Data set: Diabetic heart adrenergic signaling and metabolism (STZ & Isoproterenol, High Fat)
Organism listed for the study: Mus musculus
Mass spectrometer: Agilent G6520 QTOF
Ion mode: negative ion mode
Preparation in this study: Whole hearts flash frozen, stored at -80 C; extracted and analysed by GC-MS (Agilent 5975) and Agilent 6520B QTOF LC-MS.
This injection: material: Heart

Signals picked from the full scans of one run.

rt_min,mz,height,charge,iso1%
13.52,434.295,1.4e3,-,-
13.52,257.820,1.1e3,-,-
13.52,255.825,1.0e3,-,-
13.52,390.131,9.9e2,-,-
13.52,389.124,7.4e2,-,-
13.52,465.132,6.9e2,-,-
13.53,211.078,1.1e3,-,-
13.53,444.241,1.1e3,-,-
13.53,475.293,1.0e3,-,-
13.53,446.244,8.3e2,-,-
13.55,276.050,1.2e3,-,-
13.55,329.095,1.1e3,-,-
13.55,304.061,7.0e2,-,-
13.55,727.353,7.0e2,-,-
13.57,432.267,8.8e2,-,-
13.57,192.068,8.3e2,-,-
13.58,289.911,9.9e2,-,-
13.58,502.265,8.5e2,-,-
13.60,162.841,1.2e3,-,-
13.60,336.900,1.1e3,-,-
13.60,283.266,9.8e2,-,-
13.60,156.946,9.3e2,-,-
13.60,402.142,7.6e2,-,-
13.60,663.353,6.9e2,-,-
13.62,116.964,1.4e3,-,-
13.62,297.824,1.3e3,-,-
13.62,517.281,1.1e3,-,-
13.62,486.256,7.5e2,-,-
13.62,939.004,7.2e2,-,-
13.62,544.307,7.2e2,-,-
13.63,161.843,1.4e3,-,-
13.63,444.138,8.1e2,-,-
13.63,828.991,7.4e2,-,-
13.63,421.231,7.3e2,-,-
13.63,304.065,6.9e2,-,-
13.65,326.031,1.1e3,-,-
13.65,176.898,1.0e3,-,-
13.65,275.219,8.5e2,-,-
13.65,408.286,8.1e2,-,-
13.65,248.044,8.1e2,-,-
13.65,418.240,8.0e2,-,-
13.65,391.271,7.8e2,-,-
13.67,312.909,1.1e3,1,32
13.67,366.889,8.4e2,-,-
13.67,177.040,8.4e2,-,-
13.67,274.881,8.3e2,-,-
13.68,287.916,1.5e3,-,-
13.68,513.296,1.3e3,-,-
13.68,515.289,1.1e3,-,-
13.68,673.353,1.0e3,-,-
13.68,288.070,8.6e2,-,-
13.68,448.270,7.3e2,-,-
13.70,132.870,1.4e3,-,-
13.70,219.845,8.6e2,-,-
13.70,221.843,7.8e2,-,-
13.72,486.253,1.0e3,-,-
13.72,257.926,7.4e2,-,-
13.73,402.137,8.8e2,-,-
13.73,490.279,8.7e2,-,-
13.73,253.010,8.4e2,-,-
13.75,316.064,7.9e2,-,-
13.77,531.298,9.5e2,-,-
13.77,299.821,8.2e2,-,-
13.77,607.374,7.9e2,-,-
13.77,346.098,7.8e2,-,-
13.77,230.917,6.9e2,-,-
13.80,673.363,1.2e3,-,-
13.80,460.231,6.9e2,-,-
13.82,463.276,1.5e3,-,-
13.82,275.107,9.1e2,-,-
13.82,490.287,8.1e2,-,-
13.83,195.034,1.1e3,-,-
13.83,255.824,9.2e2,-,-
13.85,268.903,1.5e3,-,-
13.85,828.990,7.7e2,-,-
13.87,671.336,9.0e2,-,-
13.87,527.278,7.3e2,-,-
13.87,176.903,7.1e2,-,-
13.88,488.278,1.4e3,-,-
13.88,529.291,1.1e3,-,-
13.88,477.268,7.7e2,-,-
13.90,208.072,8.3e2,-,-
13.90,519.276,7.1e2,-,-
13.92,404.231,9.4e2,-,-
13.92,459.300,8.7e2,-,-
13.92,418.245,8.7e2,-,-
13.92,502.265,7.6e2,-,-
13.93,289.066,1.1e3,-,-
13.93,212.931,7.4e2,-,-
13.93,402.138,7.0e2,-,-
13.93,196.996,6.9e2,-,-
13.93,504.301,6.8e2,-,-
13.95,176.899,9.9e2,-,-
13.95,607.381,9.3e2,-,-
13.95,471.262,7.5e2,-,-
13.96,331.107,8.7e2,-,-
13.98,473.280,1.3e3,-,-
13.98,450.307,1.1e3,-,-
13.98,643.360,7.1e2,-,-
14.00,219.847,9.4e2,-,-
14.00,255.232,8.9e2,-,-
14.00,235.924,7.5e2,-,-
14.03,116.963,1.2e3,-,-
14.03,364.236,1.0e3,-,-
14.03,116.931,7.8e2,-,-
14.03,591.337,7.4e2,-,-
14.03,304.169,6.8e2,-,-
14.05,211.080,1.0e3,-,-
14.05,671.345,7.1e2,-,-
14.05,446.245,6.9e2,-,-
14.05,347.215,6.9e2,-,-
14.05,465.131,6.9e2,-,-
14.06,416.270,1.3e3,-,-
14.06,472.250,9.3e2,-,-
14.08,462.271,1.2e3,-,-
14.08,290.908,9.9e2,-,-
14.08,248.975,9.4e2,-,-
14.08,423.277,8.5e2,-,-
14.08,196.994,8.1e2,-,-
14.08,531.298,7.8e2,-,-
14.08,389.127,7.6e2,-,-
14.08,365.224,7.0e2,-,-
14.10,448.270,1.1e3,-,-
14.10,331.104,9.6e2,-,-
14.10,365.231,7.9e2,-,-
14.10,317.098,7.5e2,-,-
14.11,444.247,1.1e3,-,-
14.11,263.006,9.6e2,-,-
14.11,259.983,7.3e2,-,-
14.13,432.263,1.1e3,-,-
14.13,477.276,8.0e2,-,-
14.15,289.909,9.8e2,-,-
14.15,490.292,9.3e2,-,-
14.15,275.220,8.8e2,-,-
14.15,341.034,8.4e2,-,-
14.16,250.985,1.2e3,-,-
14.16,517.287,7.7e2,-,-
14.18,116.957,9.3e2,-,-
14.18,283.268,9.2e2,-,-
14.18,637.350,9.1e2,-,-
14.18,504.295,8.2e2,-,-
14.21,724.068,8.5e2,-,-
14.21,778.017,8.1e2,-,-
14.21,257.925,6.9e2,-,-
14.23,136.895,1.3e3,-,-
14.23,513.293,9.2e2,-,-
14.23,738.031,7.8e2,-,-
14.25,706.066,1.5e3,1,32
14.25,736.035,1.4e3,-,-
14.25,176.897,1.3e3,-,-
14.25,991.953,9.0e2,-,-
14.25,418.239,8.9e2,-,-
14.25,724.078,8.0e2,-,-
14.25,584.018,6.9e2,-,-
14.25,644.030,6.9e2,-,-
14.26,263.011,1.1e3,-,-
14.26,275.223,8.6e2,-,-
14.28,268.905,8.7e2,-,-
14.28,450.301,7.6e2,-,-
14.30,361.189,7.7e2,-,-
14.31,405.160,1.3e3,-,-
14.31,255.237,9.7e2,-,-
14.31,663.349,8.2e2,-,-
14.33,673.353,8.9e2,-,-
14.33,192.071,7.8e2,-,-
14.33,278.153,7.3e2,-,-
14.35,490.295,8.3e2,-,-
14.38,491.271,1.0e3,-,-
14.38,477.271,1.0e3,-,-
14.38,290.907,9.3e2,-,-
14.38,289.067,8.7e2,-,-
14.38,448.277,8.5e2,-,-
14.38,274.883,8.0e2,-,-
14.38,212.930,7.2e2,-,-
14.38,235.115,6.8e2,-,-
14.40,517.278,1.1e3,-,-
14.40,530.309,8.8e2,-,-
14.40,499.283,7.2e2,-,-
14.41,432.268,1.2e3,-,-
14.41,318.151,7.2e2,-,-
14.43,473.285,1.4e3,-,-
14.43,253.011,9.9e2,-,-
14.43,138.942,9.9e2,-,-
14.43,283.265,9.3e2,-,-
14.43,1122.017,7.1e2,-,-
14.43,294.891,7.1e2,-,-
14.45,268.902,1.3e3,-,-
14.45,116.931,1.2e3,-,-
14.45,365.226,7.7e2,-,-
14.45,304.170,7.1e2,-,-
14.46,249.039,1.6e3,-,-
14.46,448.270,7.6e2,-,-
14.46,675.366,7.0e2,-,-
14.50,299.819,8.7e2,-,-
14.50,261.130,7.6e2,-,-
14.50,421.226,7.2e2,-,-
14.50,458.227,6.9e2,-,-
14.51,416.271,1.4e3,-,-
14.51,504.290,8.2e2,-,-
14.51,637.346,7.9e2,1,53
14.51,170.832,7.2e2,-,-
14.53,198.956,1.4e3,-,-
14.55,513.292,1.1e3,-,-
14.55,211.079,1.0e3,-,-
14.55,312.907,9.9e2,-,-
14.55,297.828,8.5e2,-,-
14.55,450.309,7.9e2,-,-
14.55,259.982,7.1e2,-,-
14.56,197.809,1.2e3,-,-
14.56,475.300,1.2e3,-,-
14.56,219.847,8.5e2,-,-
14.56,208.071,8.1e2,-,-
14.58,132.869,1.3e3,-,-
14.58,459.308,1.1e3,-,-
14.58,423.280,8.8e2,1,38
14.58,637.352,8.4e2,-,-
14.58,403.006,7.9e2,-,-
14.60,519.112,1.0e3,-,-
14.61,276.055,1.2e3,-,-
14.61,289.913,9.1e2,-,-
14.61,472.248,7.9e2,-,-
14.61,255.822,7.4e2,-,-
14.63,174.061,1.2e3,-,-
14.63,491.268,1.1e3,-,-
14.63,477.285,8.5e2,-,-
14.64,517.283,1.3e3,-,-
14.64,607.371,7.2e2,-,-
14.66,250.982,1.5e3,-,-
14.66,257.928,7.6e2,-,-
14.66,361.195,6.8e2,-,-
14.68,321.193,7.6e2,-,-
14.68,420.238,7.2e2,-,-
14.69,444.243,1.2e3,-,-
14.69,364.241,9.7e2,-,-
14.69,448.278,9.5e2,-,-
14.69,317.098,8.0e2,-,-
14.71,341.032,8.6e2,-,-
14.71,474.270,8.0e2,-,-
14.71,402.140,7.5e2,-,-
14.71,188.941,7.3e2,-,-
14.73,255.234,1.2e3,-,-
14.73,673.363,1.2e3,-,-
14.73,116.962,1.1e3,-,-
14.73,196.996,9.5e2,-,-
14.73,331.096,7.0e2,-,-
14.74,146.030,8.2e2,-,-
14.74,291.099,7.4e2,-,-
14.76,274.886,8.3e2,-,-
14.76,502.262,8.1e2,-,-
14.76,346.092,7.5e2,-,-
14.78,389.128,6.9e2,-,-
14.79,326.031,1.0e3,-,-
14.79,365.225,1.0e3,-,-
14.79,270.900,8.7e2,-,-
14.79,406.249,7.6e2,-,-
14.81,513.296,1.2e3,1,53
14.81,448.274,1.0e3,-,-
14.81,531.294,8.4e2,-,-
14.81,938.997,8.4e2,-,-
14.81,502.270,8.1e2,-,-
14.83,233.045,1.1e3,-,-
14.83,477.277,8.5e2,-,-
14.83,516.296,7.6e2,-,-
14.83,120.039,7.4e2,-,-
14.86,488.284,1.5e3,-,-
14.86,491.272,1.3e3,-,-
14.86,450.306,9.3e2,-,-
14.86,637.343,9.0e2,-,-
14.86,391.257,7.4e2,-,-
14.86,464.274,7.3e2,-,-
14.86,532.313,7.2e2,-,-
14.88,289.910,9.4e2,-,-
14.88,172.832,9.4e2,-,-
14.88,418.237,9.2e2,-,-
14.88,276.054,8.8e2,-,-
14.88,304.171,8.0e2,-,-
14.88,361.189,7.5e2,-,-
14.89,416.268,1.2e3,-,-
14.89,504.292,9.7e2,-,-
14.91,263.009,9.9e2,-,-
14.91,138.941,7.6e2,-,-
14.91,219.848,7.5e2,-,-
14.91,328.961,7.3e2,-,-
14.93,297.825,1.1e3,-,-
14.93,255.826,9.8e2,-,-
14.93,471.268,7.9e2,-,-
14.93,321.198,7.1e2,-,-
14.94,486.260,9.3e2,-,-
14.94,248.974,7.7e2,-,-
14.94,519.270,7.2e2,-,-
14.96,504.295,1.1e3,-,-
14.96,445.252,7.6e2,-,-
14.96,431.279,7.5e2,-,-
14.98,365.232,9.7e2,-,-
14.98,499.279,9.2e2,-,-
14.98,293.893,7.9e2,-,-
14.98,177.039,6.9e2,-,-
14.99,529.291,1.1e3,-,-
14.99,619.348,7.8e2,-,-
15.01,326.027,1.4e3,-,-
15.01,531.303,8.0e2,-,-
15.03,156.947,1.0e3,-,-
15.03,195.911,9.1e2,-,-
15.03,347.212,9.0e2,-,-
15.03,693.973,7.7e2,-,-
15.04,443.132,9.0e2,-,-
15.04,290.907,7.9e2,-,-
15.04,317.097,7.9e2,-,-
15.04,485.270,7.1e2,-,-
15.04,195.034,7.1e2,-,-
15.06,444.236,1.1e3,-,-
15.08,341.035,1.1e3,-,-
15.08,289.912,8.8e2,-,-
15.08,299.822,8.8e2,-,-
15.08,361.184,8.3e2,-,-
15.08,603.962,7.8e2,-,-
15.08,675.360,7.2e2,-,-
15.09,250.982,1.3e3,-,-
15.09,474.275,8.8e2,-,-
15.09,176.897,8.4e2,-,-
15.09,291.103,6.9e2,-,-
15.11,116.963,1.0e3,-,-
15.11,403.004,8.2e2,-,-
15.11,391.256,7.8e2,-,-
15.11,389.131,7.6e2,-,-
15.13,475.295,1.2e3,-,-
15.13,256.962,8.0e2,-,-
15.13,331.108,7.1e2,-,-
15.14,272.884,1.4e3,-,-
15.14,208.071,8.3e2,-,-
15.14,235.924,6.8e2,-,-
15.16,405.160,1.1e3,-,-
15.16,138.943,8.9e2,-,-
15.16,219.847,8.9e2,-,-
15.18,432.268,1.2e3,-,-
15.18,365.229,8.2e2,-,-
15.18,211.931,7.5e2,-,-
15.18,259.982,6.8e2,-,-
15.19,450.305,1.0e3,-,-
15.19,582.372,9.5e2,-,-
15.19,255.825,8.2e2,-,-
15.19,331.101,8.1e2,-,-
15.21,195.812,1.1e3,-,-
15.21,248.973,7.8e2,-,-
15.21,464.271,7.8e2,-,-
15.21,460.237,7.6e2,-,-
15.23,515.286,1.5e3,-,-
15.23,513.300,1.4e3,-,-
15.23,459.307,1.3e3,-,-
15.23,450.312,1.0e3,-,-
15.23,233.049,1.0e3,-,-
15.23,530.315,1.0e3,-,-
15.23,727.363,8.3e2,-,-
15.23,603.963,7.2e2,-,-
15.23,486.260,7.1e2,-,-
15.24,161.843,1.3e3,-,-
15.24,329.094,8.8e2,-,-
15.26,364.239,9.4e2,-,-
15.26,402.143,7.7e2,-,-
15.26,519.284,7.2e2,-,-
15.27,278.154,9.2e2,-,-
15.27,293.894,9.1e2,-,-
15.27,365.233,8.9e2,-,-
15.27,474.264,7.5e2,-,-
15.27,418.244,7.4e2,-,-
15.27,403.000,7.1e2,-,-
15.29,272.887,1.3e3,-,-
15.29,504.294,1.2e3,-,-
15.29,637.352,9.8e2,-,-
15.29,326.034,8.6e2,-,-
15.29,446.248,8.4e2,-,-
15.29,389.125,7.8e2,-,-
15.29,288.070,7.0e2,-,-
15.31,274.882,1.2e3,-,-
15.32,475.301,1.1e3,-,-
15.32,211.083,9.4e2,-,-
15.34,196.998,8.6e2,-,-
15.34,419.273,8.2e2,-,-
15.34,235.925,7.7e2,-,-
15.34,188.940,7.2e2,-,-
15.36,347.217,8.9e2,-,-
15.37,159.849,1.0e3,-,-
15.39,176.047,1.5e3,-,-
15.41,491.268,1.5e3,-,-
15.41,476.331,1.4e3,-,-
15.41,443.132,8.4e2,-,-
15.41,661.378,7.4e2,-,-
15.41,304.066,7.0e2,-,-
15.42,297.825,1.1e3,-,-
15.42,248.976,7.2e2,-,-
15.44,176.900,1.0e3,-,-
15.44,321.196,7.3e2,-,-
15.44,465.263,7.3e2,-,-
15.46,195.907,1.0e3,-,-
15.46,446.241,9.5e2,-,-
15.46,290.912,8.3e2,-,-
15.46,485.271,7.7e2,-,-
15.46,259.921,7.1e2,-,-
15.47,136.892,1.1e3,-,-
15.47,984.998,6.9e2,-,-
